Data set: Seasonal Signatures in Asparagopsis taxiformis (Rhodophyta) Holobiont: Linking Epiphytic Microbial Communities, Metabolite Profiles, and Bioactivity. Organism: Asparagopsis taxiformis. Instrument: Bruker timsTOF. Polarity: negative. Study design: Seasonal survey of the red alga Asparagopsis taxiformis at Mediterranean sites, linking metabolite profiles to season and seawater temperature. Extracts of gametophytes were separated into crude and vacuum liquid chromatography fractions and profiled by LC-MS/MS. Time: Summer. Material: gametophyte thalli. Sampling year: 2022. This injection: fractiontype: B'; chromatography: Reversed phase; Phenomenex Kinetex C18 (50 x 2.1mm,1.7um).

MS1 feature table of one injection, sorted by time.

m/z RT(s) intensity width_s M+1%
716.9344 562 2.0e4 19 22
676.2696 562 1.4e4 26 36
762.9396 562 7.6e3 17 32
922.7981 562 4.1e3 17 27
407.2658 563 9.4e4 61 -
339.2904 563 1.8e4 6 -
494.2487 563 1.7e4 8 -
496.2468 563 1.5e4 9 -
510.2627 563 1.3e4 8 29
508.2641 563 1.2e4 9 -
468.2893 563 9.4e3 52 -
486.2174 563 7.9e3 11 -
448.2434 563 6.1e3 9 -
443.2424 565 1.9e4 52 33
124.9244 567 4.7e4 15 -
138.9401 567 3.3e4 11 -
140.9380 567 3.2e4 11 -
409.2653 567 1.0e4 65 -
894.8211 567 6.2e3 15 29
892.8227 567 4.7e3 19 28
930.7975 567 3.9e3 13 -
408.2680 569 2.8e4 64 -
467.2869 569 2.6e4 58 -
734.9637 569 1.2e4 15 23
732.9651 569 7.9e3 15 28
770.9364 569 6.1e3 15 -
119.0351 569 5.5e3 9 -
794.9853 569 3.7e3 13 -
686.3089 571 2.2e5 21 31
479.3744 571 6.1e4 6 33
242.7904 571 4.2e4 96 -
453.2713 571 3.3e4 36 30
465.3586 571 1.8e4 6 -
516.2884 571 1.8e4 21 25
640.3031 571 1.6e4 21 30
476.2762 571 8.4e3 21 33
666.3025 571 7.3e3 21 29
391.0215 571 4.4e3 23 -
766.9316 571 4.3e3 54 -
700.3244 573 1.4e5 21 31
240.7926 573 3.4e4 90 -
680.3185 573 1.3e4 21 33
940.8123 573 1.2e4 15 29
496.2821 573 7.0e3 21 32
556.3012 573 6.0e3 19 30
687.0011 573 4.6e3 13 -
978.7836 573 3.9e3 13 -
730.9402 573 3.7e3 17 -
242.1766 575 1.5e5 13 14
172.9106 575 9.5e4 69 -
244.7877 575 1.1e4 85 -
186.9263 575 8.9e3 61 -
158.1270 575 7.6e3 11 -
898.7723 575 6.6e3 11 28
282.2807 575 5.1e3 13 -
694.9636 575 4.9e3 15 -
692.9646 575 4.8e3 11 -
986.8154 575 4.6e3 13 -
405.0371 575 4.4e3 23 -
976.7862 575 4.4e3 13 -
896.7759 575 4.0e3 11 -
934.7492 575 3.7e3 13 -
672.2938 577 4.2e4 11 32
780.9531 577 3.2e4 11 24
323.2597 577 1.6e4 11 20
816.9290 577 1.3e4 9 24
826.9573 577 1.0e4 11 28
652.2875 577 8.9e3 11 24
429.2646 577 7.0e3 8 -
485.1056 577 5.7e3 13 -
488.2575 577 4.6e3 13 -
840.9732 577 4.0e3 9 -
638.2718 577 4.0e3 9 -
658.2781 579 6.9e4 11 29
738.9148 579 3.0e4 15 23
736.9163 579 1.9e4 15 21
774.8906 579 1.1e4 15 25
782.9249 579 9.9e3 13 26
798.9352 579 7.1e3 17 28
846.8468 579 6.8e3 17 28
772.8899 579 6.2e3 23 22
844.8503 579 5.3e3 19 25
796.9387 579 4.5e3 21 -
890.8513 579 4.2e3 15 -
157.1236 580 7.4e4 13 -
307.2649 580 1.9e4 8 27
944.7621 580 1.1e4 8 25
876.8562 580 6.1e3 17 26
411.2906 580 6.1e3 13 -
982.7346 580 5.8e3 11 -
692.9523 580 5.7e3 9 -
992.7630 580 5.0e3 11 -
892.8472 580 4.8e3 8 -
980.7378 580 4.7e3 11 -
948.7564 580 3.9e3 13 -
1004.7823 580 3.7e3 11 -
720.2946 582 8.6e3 11 37
328.2865 582 6.4e3 11 -
690.9510 582 6.1e3 11 -
990.7666 582 4.8e3 11 -
1006.7795 582 3.8e3 13 -
734.3100 582 3.7e3 11 -
295.2648 584 1.5e5 8 23
880.8072 584 1.1e4 17 24
792.9533 584 8.7e3 9 -
828.9292 584 7.4e3 8 -
626.9975 584 4.2e3 15 -
531.0940 586 1.8e4 11 22
788.8969 586 1.0e4 11 26
892.8321 586 6.5e3 9 -
878.8066 586 6.5e3 9 -
856.8468 586 4.2e3 17 -
750.9144 586 3.7e3 9 -
784.9033 588 8.1e4 11 23
820.8788 588 2.2e4 11 24
830.9096 588 2.1e4 11 23
844.9234 588 1.1e4 11 30
824.8736 588 7.6e3 11 -
858.8440 588 4.8e3 19 -
912.8190 588 4.0e3 15 -
369.3013 588 4.0e3 9 -
770.8861 590 3.8e3 13 -
796.9026 594 7.6e4 9 24
543.0935 594 1.4e4 9 24
800.8988 594 1.0e4 9 -
924.8128 594 1.0e4 9 -
926.8069 594 7.3e3 15 28
473.2823 594 5.7e3 11 35
858.9017 594 4.5e3 9 -
673.0019 594 4.2e3 9 -
876.8307 594 4.2e3 8 -
658.2776 596 1.4e5 9 29
672.2931 596 1.2e5 9 29
832.8794 596 3.8e4 8 26
904.8327 596 2.7e4 9 23
488.2571 596 2.0e4 9 27
612.2718 596 1.7e4 9 27
836.8737 596 1.2e4 9 25
468.2509 596 8.3e3 9 -
859.8994 596 8.2e3 8 66
774.8369 596 7.8e3 11 -
448.2448 596 7.5e3 9 -
776.8355 596 7.1e3 13 -
652.2867 596 6.6e3 9 -
528.2702 596 5.6e3 9 -
671.0071 596 4.7e3 11 -
812.8105 596 4.5e3 9 -
304.2662 596 4.2e3 9 -
521.0290 596 3.7e3 13 -
283.2645 597 6.9e5 8 20
613.5598 597 1.9e4 8 -
297.2803 597 1.1e4 8 -
862.7955 597 9.7e3 19 27
860.7980 597 5.6e3 19 34
463.3426 597 4.5e3 11 -
581.0722 597 3.8e3 8 -
413.3064 599 6.8e3 8 -
798.8139 601 9.3e3 9 -
477.3587 601 5.3e3 19 -
834.7908 601 4.7e3 7 -
796.8168 601 4.7e3 9 -
126.9051 603 1.3e7 24 -
288.7788 603 1.1e6 15 -
290.7758 603 3.4e5 17 -
800.8529 603 2.6e5 9 23
804.8475 603 8.7e4 9 21
547.0442 603 8.2e4 9 23
838.8268 603 7.4e4 11 22
836.8296 603 5.9e4 11 24
551.0389 603 2.7e4 9 21
928.7656 603 1.8e4 9 22
127.2427 603 1.7e4 9 -
127.2261 603 1.3e4 9 -
127.2351 603 1.3e4 9 -
863.8492 603 1.1e4 11 77
674.9565 603 1.1e4 17 24
882.7767 603 1.0e4 13 30
842.8227 603 9.0e3 11 21
862.8537 603 6.8e3 13 -
880.7803 603 6.2e3 9 -
932.7584 603 4.9e3 8 -
127.1808 603 4.9e3 23 -
127.2160 603 4.5e3 26 40
846.8567 603 4.4e3 9 -
127.3002 603 4.3e3 17 -
127.2036 603 4.2e3 26 -
465.3080 603 4.2e3 47 -
127.3972 603 3.8e3 23 -
127.1956 603 3.7e3 28 -
127.2544 603 3.7e3 24 -
678.9513 603 3.7e3 15 -
700.3244 605 3.0e5 13 31
908.7836 605 6.7e4 11 22
516.2885 605 3.7e4 13 30
640.3035 605 3.2e4 13 32
476.2763 605 1.5e4 13 30
496.2823 605 1.5e4 13 28
680.3182 605 1.2e4 13 37
912.7809 605 1.0e4 11 -
654.9750 605 1.0e4 11 26
